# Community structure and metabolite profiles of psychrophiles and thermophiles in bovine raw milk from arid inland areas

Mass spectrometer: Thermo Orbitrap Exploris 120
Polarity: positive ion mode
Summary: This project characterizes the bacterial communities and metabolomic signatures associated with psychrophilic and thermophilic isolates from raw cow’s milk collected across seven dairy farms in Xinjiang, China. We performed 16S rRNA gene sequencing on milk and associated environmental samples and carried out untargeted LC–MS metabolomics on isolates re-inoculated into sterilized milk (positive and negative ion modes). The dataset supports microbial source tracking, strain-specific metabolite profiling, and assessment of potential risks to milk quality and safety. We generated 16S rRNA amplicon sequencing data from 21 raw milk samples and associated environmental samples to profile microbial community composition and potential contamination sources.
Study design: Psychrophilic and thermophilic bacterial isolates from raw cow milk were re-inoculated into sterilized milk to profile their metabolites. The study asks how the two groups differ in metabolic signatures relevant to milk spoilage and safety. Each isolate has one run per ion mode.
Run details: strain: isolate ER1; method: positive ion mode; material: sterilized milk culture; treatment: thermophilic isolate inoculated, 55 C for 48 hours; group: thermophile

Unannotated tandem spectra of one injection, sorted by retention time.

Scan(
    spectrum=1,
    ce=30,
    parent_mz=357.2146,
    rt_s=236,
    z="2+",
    masses=[216.1231, 123.1169, 202.1076, 159.0653, 416.2281, 143.0942, 250.1542, 81.0699, 217.1260, 184.1333, 115.0391, 176.0918, 99.0441, 324.2192, 84.0807, 102.0914, 250.6564, 242.1383, 417.2289, 140.1437],
    heights=[100, 36, 26, 23, 21, 19, 19, 10, 9, 8, 8, 8, 6, 5, 5, 5, 5, 4, 4, 3]
)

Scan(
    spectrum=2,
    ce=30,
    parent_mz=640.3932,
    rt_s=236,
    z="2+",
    masses=[216.1235, 202.1089, 485.2891, 284.1866, 285.1842, 284.6839, 298.1999, 325.7247, 392.2432, 291.1915, 486.8438, 1105.1881, 166.1600, 498.2099],
    heights=[100, 29, 25, 16, 15, 14, 13, 12, 12, 11, 11, 11, 10, 10]
)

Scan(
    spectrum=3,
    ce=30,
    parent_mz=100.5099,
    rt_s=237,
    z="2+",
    masses=[59.0604, 79.0178, 88.0230, 70.0127, 195.1925, 90.5259, 55.0178, 56.3635, 159.2715, 147.9772],
    heights=[100, 58, 22, 22, 14, 14, 13, 13, 11, 11]
)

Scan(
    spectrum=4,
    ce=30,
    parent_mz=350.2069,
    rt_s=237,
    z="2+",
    masses=[123.1168, 171.1253, 346.1513, 202.1076, 216.1235, 243.1467, 159.0650, 102.0913, 402.2111, 258.1710, 140.1436, 81.0701, 360.1649, 171.6268, 145.0500, 84.0807, 193.1393, 243.6472, 347.1535, 361.1694, 124.1209, 184.1333, 120.0958, 457.2141, 211.6143, 99.0442, 106.0362],
    heights=[100, 64, 44, 43, 42, 41, 41, 39, 36, 31, 28, 26, 25, 19, 18, 16, 13, 13, 10, 9, 9, 8, 8, 8, 7, 7, 7]
)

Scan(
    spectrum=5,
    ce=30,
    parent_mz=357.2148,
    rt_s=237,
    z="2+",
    masses=[216.1230, 143.0941, 202.1075, 123.1168, 159.0652, 250.1545, 250.6560, 217.1264, 416.2280, 143.5958, 81.0698, 184.1332, 115.0389, 324.2175, 99.0441, 176.0918, 84.0807, 124.1203, 156.1020, 203.1109, 245.1500, 341.2437, 417.2315, 140.1434, 102.0914, 242.1389, 145.0495, 184.6348, 459.2703, 160.0688, 325.2203, 251.1569, 227.1387],
    heights=[100, 65, 49, 47, 31, 31, 15, 15, 15, 14, 14, 13, 11, 11, 8, 8, 7, 7, 7, 7, 6, 6, 6, 6, 6, 5, 4, 4, 4, 3, 3, 3, 3]
)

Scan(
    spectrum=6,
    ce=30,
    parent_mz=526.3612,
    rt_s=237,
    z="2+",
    masses=[202.1090, 375.7656, 123.1173, 868.5523, 284.1851, 376.2649, 184.1697, 334.7310, 585.3776, 485.2863, 335.2338, 476.3256, 1010.8490, 237.1457, 164.9529],
    heights=[100, 91, 90, 65, 62, 62, 60, 54, 51, 50, 48, 43, 42, 40, 40]
)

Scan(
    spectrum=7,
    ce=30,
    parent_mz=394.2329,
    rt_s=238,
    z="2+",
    masses=[123.1171, 102.0914, 202.1074, 216.1250, 125.6582, 203.9500],
    heights=[100, 93, 56, 53, 51, 42]
)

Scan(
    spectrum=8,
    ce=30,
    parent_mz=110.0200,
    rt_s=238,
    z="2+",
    masses=[87.0039, 77.9987, 89.5066, 98.5119, 110.0200, 113.9636, 131.9741, 88.0041, 99.5121, 154.9902, 87.5052, 99.0133, 118.5276, 90.0081, 86.0064, 68.9933, 98.0142],
    heights=[100, 51, 49, 47, 30, 27, 17, 8, 8, 8, 6, 4, 4, 4, 4, 3, 3]
)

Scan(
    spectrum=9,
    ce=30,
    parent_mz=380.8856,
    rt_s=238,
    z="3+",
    masses=[216.1230, 123.1166, 202.1077, 143.0945, 346.1500, 215.1152, 159.0654, 145.0496, 184.1335, 560.2720, 360.1649, 250.1544, 770.2058, 207.3523, 392.4104, 245.1520, 845.6751],
    heights=[100, 77, 59, 45, 37, 26, 25, 23, 17, 17, 15, 12, 10, 9, 9, 9, 8]
)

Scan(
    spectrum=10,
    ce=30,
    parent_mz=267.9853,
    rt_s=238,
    masses=[202.1081, 193.1392, 143.0943],
    heights=[100, 64, 60]
)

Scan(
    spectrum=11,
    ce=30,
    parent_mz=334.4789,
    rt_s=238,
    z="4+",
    masses=[202.1083, 193.1389, 284.6851, 1028.9249, 495.4204, 302.1985, 485.2865],
    heights=[100, 54, 29, 28, 27, 26, 25]
)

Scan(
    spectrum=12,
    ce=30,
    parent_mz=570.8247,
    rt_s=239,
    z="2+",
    masses=[216.1234, 123.1173, 202.1085, 360.1660, 159.0659, 485.2888, 391.7434, 356.7076, 629.3323, 346.1487, 284.1815, 285.1839, 816.8474, 262.5724],
    heights=[100, 36, 26, 23, 19, 16, 12, 11, 11, 10, 9, 9, 8, 8]
)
